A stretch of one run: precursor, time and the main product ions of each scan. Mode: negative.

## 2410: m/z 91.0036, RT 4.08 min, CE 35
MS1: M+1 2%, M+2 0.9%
50.9244		79,
57.0832		87,
81.9578		78,
82.9705		100

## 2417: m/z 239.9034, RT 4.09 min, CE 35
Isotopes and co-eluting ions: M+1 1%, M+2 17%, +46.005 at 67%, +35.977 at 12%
52.0612		7,
110.0243		100,
149.9004		11,
149.9066		11,
151.0200		7,
151.9225		9,
167.9178		13,
186.0705		7,
196.7959		7

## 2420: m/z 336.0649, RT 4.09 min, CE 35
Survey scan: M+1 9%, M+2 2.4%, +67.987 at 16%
135.0307		80,
136.0276		12,
136.0338		53,
243.8793		56,
245.8944		5,
261.8899		55,
267.0724		9,
268.0766		100,
289.8846		11

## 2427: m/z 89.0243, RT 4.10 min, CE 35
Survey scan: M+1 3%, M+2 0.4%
71.0134		2,
89.0240		100

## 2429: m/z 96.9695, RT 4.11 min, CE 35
78.9586		100,
79.9569		43

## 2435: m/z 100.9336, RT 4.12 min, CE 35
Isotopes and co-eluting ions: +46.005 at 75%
66.1491		100,
85.6118		79

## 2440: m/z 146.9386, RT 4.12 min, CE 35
59.0028		8,
61.9880		100,
100.9254		14,
102.9314		34,
102.9374		14,
102.9484		15

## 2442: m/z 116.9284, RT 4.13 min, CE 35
99.9254		91,
116.9280		100

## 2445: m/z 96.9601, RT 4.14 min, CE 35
78.9586		83,
79.9569		37,
96.9597		100

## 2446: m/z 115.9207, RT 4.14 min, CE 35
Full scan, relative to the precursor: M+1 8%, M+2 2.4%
98.0243		4,
99.9254		100,
115.9202		99

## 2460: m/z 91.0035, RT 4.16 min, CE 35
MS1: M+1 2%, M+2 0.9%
52.5832		73,
53.5306		81,
67.2734		73,
69.6478		72,
71.2891		83,
85.8949		100

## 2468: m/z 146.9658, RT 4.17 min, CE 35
59.0112		7,
61.9880		100,
100.9327		9,
102.9315		27,
102.9481		15,
110.0653		7

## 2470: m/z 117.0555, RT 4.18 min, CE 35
71.0499		4,
99.9254		100,
117.0552		4

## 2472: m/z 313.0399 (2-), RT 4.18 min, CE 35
50.7597		4,
78.9586		35,
96.9691		11,
110.0356		100,
118.8399		5,
135.0306		40,
150.1338		4,
154.9042		5,
158.9243		5,
173.4681		31,
192.9901		10,
211.0011		24,
257.5173		10,
259.0457		4,
266.9562		6,
267.0730		68,
269.0019		21,
284.8398		4,
290.9674		7,
310.4293		4,
313.0378		9,
322.0439		8,
328.6232		5,
439.3011		5,
448.5693		5,
516.0407		7,
527.7473		5,
590.4828		5

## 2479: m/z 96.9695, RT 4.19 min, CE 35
78.9586		100,
79.9570		42

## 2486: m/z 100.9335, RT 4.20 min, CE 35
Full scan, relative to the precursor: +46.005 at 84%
58.0211		85,
71.0271		96,
100.9328		100

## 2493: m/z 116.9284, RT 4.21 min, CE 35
99.9254		89,
116.9280		100

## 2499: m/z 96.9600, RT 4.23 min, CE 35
78.9586		88,
79.9569		38,
96.9597		100

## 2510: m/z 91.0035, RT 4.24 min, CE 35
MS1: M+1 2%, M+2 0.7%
50.4671		100,
60.5444		99,
61.9455		94,
77.3064		94

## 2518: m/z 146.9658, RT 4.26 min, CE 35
61.0288		5,
61.9880		100,
94.0633		5,
100.9328		11,
102.9314		28,
102.9484		14

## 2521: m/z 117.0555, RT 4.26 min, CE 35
99.9254		100

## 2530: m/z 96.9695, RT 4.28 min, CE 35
78.9586		100,
79.9569		44

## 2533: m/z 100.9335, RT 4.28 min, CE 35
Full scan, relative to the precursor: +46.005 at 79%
50.0906		75,
52.1734		89,
54.6066		81,
61.8749		78,
68.7731		84,
77.0256		77,
77.4415		79,
93.6746		100,
98.0967		77

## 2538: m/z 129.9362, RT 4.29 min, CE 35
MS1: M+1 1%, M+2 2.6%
52.8683		15,
61.9880		100,
68.8230		12,
76.2754		12,
88.0400		61,
92.6938		14,
102.8328		13,
103.8315		14

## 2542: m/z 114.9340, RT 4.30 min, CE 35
71.0135		8,
79.1009		6,
97.9309		100,
114.9335		95

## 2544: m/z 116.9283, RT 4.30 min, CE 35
99.9254		86,
116.9280		100

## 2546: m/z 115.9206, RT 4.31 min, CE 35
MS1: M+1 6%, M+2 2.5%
98.0242		5,
99.9254		92,
115.9203		100

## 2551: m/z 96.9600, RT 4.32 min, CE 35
78.9586		81,
79.9569		38,
96.9597		100

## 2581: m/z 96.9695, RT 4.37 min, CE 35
78.9586		100,
79.9569		36

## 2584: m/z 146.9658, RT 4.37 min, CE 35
61.9880		100,
96.9009		13,
102.9116		11,
102.9313		15,
133.9962		13,
145.0633		12

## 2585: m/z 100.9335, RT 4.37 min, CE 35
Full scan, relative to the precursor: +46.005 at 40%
80.8767		100,
82.9948		84,
88.1046		92

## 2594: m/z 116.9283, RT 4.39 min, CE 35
99.9254		100,
116.9281		94

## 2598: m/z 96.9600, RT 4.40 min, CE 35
78.9586		100,
79.9569		33,
96.9597		99

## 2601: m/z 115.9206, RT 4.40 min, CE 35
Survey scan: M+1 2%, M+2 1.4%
52.6551		5,
65.3262		5,
80.5144		5,
84.2146		7,
90.9936		5,
93.7283		5,
96.6233		6,
99.9253		100,
115.9202		91

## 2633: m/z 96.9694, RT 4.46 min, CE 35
78.9586		100,
79.9569		34

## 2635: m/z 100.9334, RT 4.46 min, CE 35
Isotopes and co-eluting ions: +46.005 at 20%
50.9720		92,
52.2381		77,
57.0499		85,
60.6812		79,
63.8776		100,
66.8809		75

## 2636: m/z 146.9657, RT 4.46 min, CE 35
60.9991		11,
61.9879		100,
86.9388		10,
102.9314		22,
106.0319		13,
146.9651		13

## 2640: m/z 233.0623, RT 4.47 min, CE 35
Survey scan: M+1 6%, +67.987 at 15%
53.0283		6,
72.0087		11,
78.9585		13,
96.9595		20,
96.9690		29,
141.9223		7,
147.0442		8,
148.0479		65,
164.0708		13,
164.9566		7,
165.0745		100,
188.0838		6,
206.8759		7

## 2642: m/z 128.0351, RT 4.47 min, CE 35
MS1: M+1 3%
56.7146		30,
64.4941		31,
74.2860		32,
90.6567		28,
111.7660		30,
128.0346		100

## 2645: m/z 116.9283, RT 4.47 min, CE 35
73.0290		4,
99.9254		100,
116.9280		99

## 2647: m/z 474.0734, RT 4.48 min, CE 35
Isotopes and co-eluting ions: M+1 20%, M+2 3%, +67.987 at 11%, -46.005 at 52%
101.9404		5,
126.9357		10,
145.9303		6,
175.0085		5,
218.9982		42,
221.0138		22,
237.0087		10,
265.0037		100,
382.0617		6

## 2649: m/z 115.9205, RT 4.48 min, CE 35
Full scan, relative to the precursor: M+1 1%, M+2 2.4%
52.4020		5,
52.5484		5,
54.4213		5,
58.8469		5,
66.6801		5,
69.3417		5,
69.3948		5,
77.4698		4,
79.1625		5,
99.9254		100,
115.9203		96

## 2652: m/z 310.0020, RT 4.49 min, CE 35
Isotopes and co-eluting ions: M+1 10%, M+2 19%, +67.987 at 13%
81.9382		10,
83.9537		9,
101.9405		10,
126.9357		13,
127.9436		30,
128.9512		8,
149.0051		9,
164.0711		5,
171.9333		7,
180.9953		6,
217.9906		4,
220.0060		100,
263.9958		62,
282.0064		13

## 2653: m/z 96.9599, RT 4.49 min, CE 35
78.9586		99,
79.9570		37,
96.9597		100

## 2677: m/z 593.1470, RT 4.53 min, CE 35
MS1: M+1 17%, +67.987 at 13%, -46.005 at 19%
53.0808		19,
59.9532		20,
60.0864		22,
89.0772		22,
148.8103		36,
148.8177		21,
148.9919		21,
188.0882		20,
218.9975		22,
265.0030		39,
384.0757		100,
441.7426		23,
517.3548		23,
582.1522		24

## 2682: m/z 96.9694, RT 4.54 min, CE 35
78.9586		100,
79.9570		37

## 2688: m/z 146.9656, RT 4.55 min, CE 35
61.9880		100,
97.0280		11,
102.8481		10,
102.9316		21

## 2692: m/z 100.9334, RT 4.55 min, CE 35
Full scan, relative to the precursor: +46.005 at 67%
53.6362		92,
56.7208		97,
60.3314		94,
63.0268		88,
66.5525		98,
67.7020		95,
69.2523		84,
78.3792		93,
79.0269		88,
92.9018		100

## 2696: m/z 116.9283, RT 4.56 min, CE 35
99.9253		100,
116.9280		99

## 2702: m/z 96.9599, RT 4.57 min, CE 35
78.9586		88,
79.9569		35,
96.9597		100

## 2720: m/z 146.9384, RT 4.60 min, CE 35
61.9880		100,
82.8927		9,
89.0240		15,
102.9315		32,
106.9426		9

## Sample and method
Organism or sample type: Homo sapiens
MS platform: Thermo Fusion Tribrid Orbitrap
Preparation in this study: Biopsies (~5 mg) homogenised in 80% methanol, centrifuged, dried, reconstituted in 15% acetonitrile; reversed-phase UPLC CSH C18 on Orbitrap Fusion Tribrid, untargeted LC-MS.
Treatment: none (non-IBD control)
Clinical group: non-IBD control
Material: colon biopsy
Sample: chromatography: Reversed phase; ACQUITY UPLC CSH C18 (100 x 1 mm, 1.7 um); factor: Control
Title: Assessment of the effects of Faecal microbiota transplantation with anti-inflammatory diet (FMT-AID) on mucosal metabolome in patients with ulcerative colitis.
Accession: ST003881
